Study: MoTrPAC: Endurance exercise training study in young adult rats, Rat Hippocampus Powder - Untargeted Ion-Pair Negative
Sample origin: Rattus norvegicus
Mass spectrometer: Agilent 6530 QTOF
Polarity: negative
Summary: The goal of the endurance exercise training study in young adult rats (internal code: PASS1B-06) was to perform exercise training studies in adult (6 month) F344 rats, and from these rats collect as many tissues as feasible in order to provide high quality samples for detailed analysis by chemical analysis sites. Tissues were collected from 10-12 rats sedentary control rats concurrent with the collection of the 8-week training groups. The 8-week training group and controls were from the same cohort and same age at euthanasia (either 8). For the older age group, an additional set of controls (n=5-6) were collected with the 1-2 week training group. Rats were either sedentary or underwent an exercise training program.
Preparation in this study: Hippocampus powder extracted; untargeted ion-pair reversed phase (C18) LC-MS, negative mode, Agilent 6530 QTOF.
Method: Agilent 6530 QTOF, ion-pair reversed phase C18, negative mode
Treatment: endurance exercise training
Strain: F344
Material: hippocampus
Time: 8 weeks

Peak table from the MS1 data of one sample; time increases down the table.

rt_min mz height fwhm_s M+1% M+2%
6.24 357.000 2.9e3 6 - -
6.24 1181.051 2.0e3 12 - -
6.24 1138.959 1.4e3 14 - -
6.24 872.912 1.4e3 14 - -
6.24 1175.034 1.3e3 12 51 -
6.25 758.969 4.3e3 7 16 -
6.25 1083.075 3.7e3 7 23 -
6.25 823.047 1.4e3 13 - -
6.25 153.869 1.4e3 10 - -
6.25 542.037 9.0e2 6 - -
6.27 915.005 2.1e3 9 28 -
6.27 817.033 1.0e3 10 - -
6.30 1034.965 1.5e3 13 - -
6.32 640.015 1.6e3 11 - -
6.32 1020.005 9.9e2 12 - -
6.32 1197.017 9.8e2 12 - -
6.34 1040.981 1.5e3 13 - -
6.34 195.812 1.4e3 4 - -
6.34 943.003 1.1e3 11 - -
6.34 936.987 9.8e2 14 - -
6.35 541.035 3.8e3 14 - -
6.35 660.994 1.8e3 8 - -
6.35 654.978 1.5e3 11 - -
6.35 199.805 1.2e3 6 - -
6.35 752.954 1.2e3 14 - -
6.37 780.953 9.7e2 13 - -
6.47 243.968 1.0e3 11 - -
6.52 489.042 2.5e3 11 - -
6.54 1012.026 8.8e2 3 - -
6.55 549.062 3.4e3 8 22 -
6.55 358.948 2.3e3 9 - -
6.55 579.073 1.6e3 10 - -
6.55 831.074 9.9e2 9 - -
6.55 389.039 9.3e2 7 - -
6.55 1061.090 9.2e2 6 - -
6.57 801.061 1.9e3 12 - -
6.57 406.318 1.8e3 10 35 -
6.57 653.049 8.8e2 10 - -
6.59 541.034 2.0e3 12 - -
6.59 525.072 1.8e3 9 - -
6.59 571.044 1.2e3 10 - -
6.60 419.048 1.8e3 14 - -
6.60 483.050 1.6e3 6 - -
6.60 823.044 9.4e2 11 - -
6.62 89.025 4.1e3 14 - -
6.62 531.063 1.9e3 7 - -
6.62 201.038 1.3e3 6 - -
6.62 501.051 9.8e2 10 - -
6.62 426.991 9.0e2 6 - -
6.64 543.097 9.3e2 9 - -
6.65 1037.935 1.3e3 14 - -
6.65 565.030 1.1e3 4 - -
6.67 59.015 1.3e3 12 - -
6.67 735.028 1.1e3 9 - -
6.67 833.004 9.8e2 4 - -
6.67 514.984 9.1e2 6 - -
6.69 453.018 3.5e3 8 - -
6.69 938.983 1.8e3 8 - -
6.69 550.996 1.7e3 8 - -
6.69 461.048 1.6e3 7 - -
6.69 834.994 1.6e3 8 - -
6.69 641.000 1.3e3 8 - -
6.69 942.935 1.1e3 7 - -
6.69 1005.018 1.0e3 6 - -
6.69 923.009 1.0e3 9 - -
6.70 713.048 2.6e3 7 21 -
6.70 917.003 2.3e3 8 27 -
6.70 647.016 2.0e3 9 - -
6.70 1110.997 1.9e3 8 - -
6.70 744.989 1.9e3 8 - -
6.70 477.017 1.8e3 10 - -
6.70 907.044 1.7e3 8 - -
6.70 491.056 1.5e3 10 - -
6.70 401.026 1.5e3 5 - -
6.70 766.970 1.4e3 8 - -
6.70 1126.965 1.2e3 9 55 -
6.70 910.989 1.1e3 6 - -
6.70 1035.003 1.1e3 9 - -
6.70 932.973 1.1e3 8 - -
6.70 1028.989 1.0e3 9 - -
6.70 595.021 9.9e2 6 - -
6.70 289.033 9.4e2 15 - -
6.72 918.991 3.9e3 7 21 -
6.72 1185.035 3.4e3 7 34 -
6.72 897.006 3.3e3 6 31 -
6.72 1179.019 2.2e3 7 - -
6.72 985.022 2.0e3 7 - -
6.72 1007.007 1.9e3 8 - -
6.72 1194.996 1.8e3 6 - -
6.72 822.970 1.7e3 7 - -
6.72 1069.020 1.7e3 6 - -
6.72 885.066 1.7e3 6 - -
6.72 994.983 1.6e3 6 - -
6.72 1079.058 1.6e3 7 - -
6.72 666.058 1.5e3 6 - -
6.72 841.009 1.5e3 9 - -
6.72 742.968 1.5e3 4 - -
6.72 1163.052 1.3e3 6 - -
6.72 723.009 1.2e3 6 - -
6.72 664.995 1.1e3 6 - -
6.72 570.283 1.0e3 7 - -
6.72 398.941 1.0e3 8 - -
6.72 1089.017 9.0e2 5 - -
6.74 724.996 3.7e3 7 - -
6.74 1112.986 3.4e3 7 27 -
6.74 552.982 3.4e3 8 - -
6.74 634.993 3.4e3 8 - -
6.74 656.973 3.1e3 9 - -
6.74 1016.966 2.8e3 7 - -
6.74 1013.023 2.8e3 8 26 -
6.74 850.970 2.5e3 9 - -
6.74 1075.035 2.5e3 6 - -
6.74 1118.999 2.3e3 7 - -
6.74 1044.965 2.0e3 8 - -
6.74 440.992 1.9e3 5 - -
6.74 574.965 1.5e3 8 - -
6.74 1001.002 1.5e3 9 - -
6.74 936.962 1.5e3 5 - -
6.74 1136.928 1.4e3 9 - -
6.74 1051.952 1.4e3 14 - -
6.74 1188.982 1.2e3 6 - -
6.74 570.953 1.2e3 7 - -
6.74 655.043 1.1e3 9 - -
6.74 560.076 1.1e3 9 - -
6.74 1132.977 1.1e3 9 - -
6.74 1108.978 8.9e2 5 - -
6.75 462.979 3.8e3 9 - -
6.75 1022.982 3.7e3 8 - -
6.75 78.960 3.3e3 9 - -
6.75 746.979 2.9e3 8 - -
6.75 940.976 2.3e3 12 - -
6.75 844.953 2.1e3 9 - -
6.75 1134.968 1.7e3 8 - -
6.75 1130.963 1.2e3 6 - -
6.75 768.959 1.2e3 10 - -
6.75 754.951 1.1e3 8 - -
6.75 1056.920 9.7e2 6 - -
6.75 776.930 9.0e2 7 - -
6.77 752.994 3.4e3 9 - -
6.77 1038.949 2.2e3 9 - -
6.77 386.985 2.0e3 8 - -
6.77 650.959 1.7e3 6 - -
6.77 678.954 1.7e3 5 - -
6.77 672.940 1.4e3 10 - -
6.77 350.978 1.3e3 8 - -
6.77 958.948 1.2e3 8 - -
6.77 580.987 1.0e3 6 - -
6.77 494.046 9.2e2 7 - -
6.79 484.958 1.9e3 8 - -
6.79 946.990 1.8e3 9 - -
6.79 672.184 1.6e3 9 - -
6.79 866.936 1.4e3 7 - -
6.79 482.104 1.4e3 6 - -
6.79 1060.928 1.4e3 6 - -
6.79 506.998 1.0e3 5 - -
6.79 603.049 9.1e2 9 - -
6.80 389.096 2.5e3 6 - -
6.80 96.970 1.4e3 17 - -
6.80 411.080 1.4e3 4 - -
6.80 518.075 1.1e3 4 - -
6.80 393.075 9.9e2 4 - -
6.80 341.005 9.7e2 10 - -
6.82 882.045 2.1e3 4 - -
6.82 860.065 1.4e3 6 - -
6.82 1076.043 1.3e3 6 - -
6.84 1099.125 3.5e3 6 - -
6.84 1173.158 3.3e3 6 113 -
6.84 1039.100 3.3e3 7 - -
6.84 792.044 2.9e3 5 - -
6.84 851.118 2.7e3 5 - -
6.84 588.088 2.7e3 8 - -
6.84 688.053 2.4e3 5 - -
6.84 949.092 2.4e3 6 - -
6.84 770.064 2.3e3 5 72 -
6.84 1196.156 2.2e3 9 - -
6.84 620.030 2.0e3 7 - -
6.84 1189.130 1.8e3 9 - -
6.84 679.106 1.8e3 7 - -
6.84 1089.169 1.7e3 6 - -
6.84 1035.087 1.6e3 6 78 -
6.84 868.086 1.4e3 7 - -
6.84 116.929 1.0e3 6 - -
6.85 1062.183 4.1e3 8 54 -
6.85 895.169 3.8e3 6 - -
6.85 406.002 3.3e3 9 - -
6.85 905.131 3.2e3 6 33 -
6.85 1130.203 3.0e3 6 49 -
6.85 502.073 2.7e3 9 - -
6.85 1170.158 2.6e3 7 - -
6.85 921.096 2.6e3 6 - -
6.85 841.093 2.3e3 6 47 67
6.85 1084.164 2.2e3 7 - -
6.85 1121.112 2.0e3 6 75 -
6.85 1172.159 2.0e3 8 - -
6.85 1180.183 1.8e3 6 - -
6.85 1192.140 1.8e3 6 - -
6.85 863.075 1.6e3 7 61 56
6.85 1168.155 1.4e3 7 - -
6.85 917.153 1.3e3 8 - -
6.85 693.060 1.3e3 6 - -
